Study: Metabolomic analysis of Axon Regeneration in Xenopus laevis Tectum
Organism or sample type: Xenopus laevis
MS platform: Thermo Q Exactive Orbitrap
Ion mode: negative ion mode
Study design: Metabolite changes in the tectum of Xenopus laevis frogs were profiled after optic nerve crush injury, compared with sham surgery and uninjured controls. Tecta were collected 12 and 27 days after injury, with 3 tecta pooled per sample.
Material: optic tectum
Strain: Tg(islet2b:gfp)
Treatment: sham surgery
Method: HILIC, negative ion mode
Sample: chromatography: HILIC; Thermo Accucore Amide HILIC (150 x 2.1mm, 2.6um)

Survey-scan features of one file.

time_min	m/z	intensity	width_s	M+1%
11.81	105.0182	3.8e4	4	-
11.81	134.8638	6.9e3	5	-
11.81	107.9927	3.6e3	4	-
11.84	136.8907	2.0e3	23	-
11.86	134.8641	4.1e4	8	-
11.86	127.0003	9.3e3	5	-
11.86	193.8151	6.4e3	6	-
11.86	256.9196	1.9e3	17	-
11.89	92.0058	1.7e4	4	-
11.89	107.9927	7.3e3	4	-
11.89	93.0067	5.9e3	8	-
11.89	105.9593	3.5e3	10	-
11.89	87.7253	1.2e3	8	-
11.89	294.9824	1.2e3	9	-
11.94	189.8577	4.2e4	8	-
11.94	201.8017	4.1e4	4	-
11.94	180.9726	3.9e4	4	-
11.94	286.0814	3.8e4	4	12
11.94	161.8418	3.8e4	14	-
11.94	257.8195	3.6e4	5	-
11.94	163.8388	3.4e4	14	-
11.94	255.8224	3.4e4	7	-
11.94	170.8703	3.0e4	8	-
11.94	190.9280	2.6e4	8	-
11.94	128.9586	2.4e4	4	-
11.94	188.9713	2.2e4	13	-
11.94	136.8611	2.1e4	7	-
11.94	219.8552	2.0e4	8	-
11.94	172.8673	2.0e4	9	-
11.94	207.8365	1.8e4	4	-
11.94	180.8992	1.8e4	9	-
11.94	127.0003	1.7e4	8	-
11.94	205.8394	1.7e4	4	-
11.94	221.8523	1.7e4	4	-
11.94	204.9438	1.6e4	9	-
11.94	170.9436	1.4e4	10	-
11.94	159.8445	1.1e4	9	-
11.94	259.8165	1.1e4	9	-
11.94	113.9879	1.0e4	7	-
11.94	189.9311	1.0e4	9	-
11.94	208.9344	1.0e4	13	-
11.94	242.9437	9.6e3	8	-
11.94	148.0066	9.6e3	7	-
11.94	184.8860	9.4e3	9	-
11.94	191.8547	9.2e3	9	-
11.94	138.8592	8.6e3	14	-
11.94	186.8831	8.6e3	9	-
11.94	316.9483	8.3e3	7	-
11.94	126.8801	7.2e3	9	-
11.94	162.9817	7.1e3	8	-
11.94	119.9459	7.0e3	9	-
11.94	129.9749	6.6e3	7	-
11.94	256.9595	6.6e3	13	-
11.94	186.1032	6.5e3	7	-
11.94	170.8327	6.1e3	9	-
11.94	194.9149	5.9e3	13	-
11.94	214.1348	5.8e3	4	-
11.94	258.9163	5.7e3	13	-
11.94	223.8494	5.7e3	7	-
11.94	140.9119	5.6e3	10	-
11.94	68.9944	5.5e3	6	-
11.94	162.8420	5.4e3	9	-
11.94	179.8414	5.4e3	8	-
11.94	200.1190	5.4e3	4	-
11.94	244.9856	5.3e3	8	-
11.94	177.8442	5.2e3	9	-
11.94	264.9349	5.2e3	9	-
11.94	167.9310	5.1e3	6	-
11.94	166.9237	5.1e3	9	-
11.94	232.9148	4.9e3	14	-
11.94	248.8873	4.8e3	9	-
11.94	185.8652	4.7e3	9	-
11.94	178.9425	4.7e3	13	-
11.94	262.9765	4.7e3	14	-
11.94	173.0845	4.6e3	6	-
11.94	118.9297	4.4e3	9	-
11.94	210.9314	4.1e3	13	-
11.94	171.8705	3.8e3	9	-
11.94	142.9089	3.8e3	13	-
11.94	156.8949	3.8e3	9	-
11.94	209.8335	3.8e3	6	-
11.94	179.9022	3.5e3	9	-
11.94	172.9407	3.5e3	13	-
11.94	182.8962	3.5e3	9	-
11.94	305.9637	3.4e3	9	-
11.94	114.9888	3.3e3	12	-
11.94	272.9321	3.2e3	9	-
11.94	307.9613	3.1e3	9	-
11.94	172.8296	2.9e3	9	-
11.94	236.0961	2.9e3	9	-
11.94	298.0968	2.9e3	20	-
11.94	150.8859	2.9e3	9	-
11.94	169.8733	2.8e3	9	-
11.94	160.9147	2.8e3	13	-
11.94	182.0220	2.8e3	9	-
11.94	87.7244	2.7e3	5	-
11.94	172.9936	2.6e3	9	-
11.94	222.0803	2.5e3	9	-
11.94	146.9651	2.4e3	8	-
11.94	142.8958	2.4e3	9	-
11.94	116.9274	2.2e3	5	-
11.94	262.9031	2.2e3	9	-
11.94	789.4990	1.9e3	16	-
11.94	325.1850	1.8e3	9	-
11.94	789.5098	1.5e3	28	-
11.94	232.1092	1.5e3	14	-
11.94	237.8616	1.4e3	9	-
11.94	91.8757	1.3e3	12	-
11.94	241.7581	1.2e3	12	-
11.96	144.9225	1.6e3	30	-
12.00	248.9607	1.6e4	3	-
12.00	119.0340	1.5e4	12	-
12.00	196.9467	6.6e3	6	-
12.00	160.8380	6.1e3	9	-
12.00	194.9883	5.4e3	13	-
12.00	137.0082	5.0e3	7	-
12.00	236.0871	4.7e3	10	-
12.00	238.9318	3.7e3	9	-
12.00	421.2273	3.6e3	12	-
12.00	202.9871	3.2e3	13	-
12.00	87.7211	2.9e3	7	-
12.00	344.9795	2.8e3	12	-
12.00	330.9642	2.8e3	10	-
12.00	240.8555	2.6e3	9	-
12.00	186.9177	2.0e3	9	-
12.00	259.0502	1.9e3	5	-
12.00	87.7156	1.6e3	4	-
12.01	92.0058	3.2e4	4	-
12.01	218.0933	3.2e4	4	15
12.01	158.9903	2.9e4	4	-
12.01	102.9557	2.2e4	5	-
12.01	107.9928	1.3e4	4	-
12.01	221.8522	1.1e4	3	-
12.01	178.9767	9.0e3	4	-
12.01	381.1605	5.5e3	5	-
12.01	212.9789	3.4e3	4	-
12.01	130.9558	3.2e3	10	-
12.03	87.7224	1.7e3	27	-
12.03	87.7226	1.5e3	37	-
12.03	992.8385	1.3e3	10	-
12.12	158.8460	4.2e4	8	-
12.12	136.8622	4.2e4	3	-
12.12	286.0813	4.0e4	6	-
12.12	187.8606	3.8e4	4	-
12.12	235.0837	3.7e4	4	-
12.12	218.0933	3.2e4	7	-
12.12	180.9725	3.0e4	4	-
12.12	158.9903	2.9e4	7	-
12.12	201.8017	2.8e4	4	-
12.12	258.0468	2.1e4	4	-
12.12	257.8195	1.9e4	7	-
12.12	105.0182	1.8e4	4	-
12.12	174.9555	1.7e4	6	-
12.12	255.8224	1.6e4	3	-
12.12	219.8552	1.6e4	4	-
12.12	136.8611	1.5e4	5	-
12.12	128.9586	1.5e4	4	-
12.12	170.8702	1.4e4	6	-
12.12	221.8522	1.3e4	6	-
12.12	193.8152	1.2e4	4	-
12.12	248.9607	1.2e4	5	-
12.12	205.8394	1.1e4	4	-
12.12	207.8365	1.0e4	4	-
12.12	188.9713	9.5e3	6	-
12.12	162.9816	9.1e3	4	-
12.12	138.8592	8.1e3	9	-
12.12	82.9707	6.6e3	3	-
12.12	262.9764	5.7e3	10	-
12.12	148.0065	5.0e3	6	-
12.12	200.1189	4.9e3	4	-
12.12	135.9701	4.6e3	7	-
12.12	186.1032	4.5e3	8	-
12.12	214.1347	4.5e3	7	-
12.12	129.9748	4.4e3	6	-
12.12	223.8493	4.0e3	7	-
12.12	206.0126	2.8e3	10	-
12.12	144.9909	2.7e3	6	-
12.12	87.7229	2.2e3	17	-
12.12	84.9894	1.7e3	9	-
12.12	87.7234	1.5e3	13	-
12.17	80.9736	2.4e4	6	-
12.17	160.8426	2.1e4	5	-
12.17	194.9883	5.9e3	7	-
12.17	209.8335	3.2e3	9	-
12.17	352.0732	1.9e3	9	-
12.17	203.7988	1.3e3	8	-
12.21	82.9707	8.2e3	5	-
12.22	82.9529	3.6e4	4	-
12.22	256.9196	1.4e3	28	-
12.24	134.8936	6.4e3	7	-
12.28	789.4908	1.6e3	23	-
12.29	164.8354	6.1e3	4	-
12.31	166.9148	1.5e3	20	-
12.33	789.4767	1.3e3	5	-
12.35	80.9736	2.3e4	6	-
12.35	212.9789	3.6e3	10	-
12.36	134.8639	3.1e4	3	-
12.36	158.9903	2.1e4	4	-
12.36	82.9706	1.4e4	5	-
12.36	107.9927	6.6e3	5	-
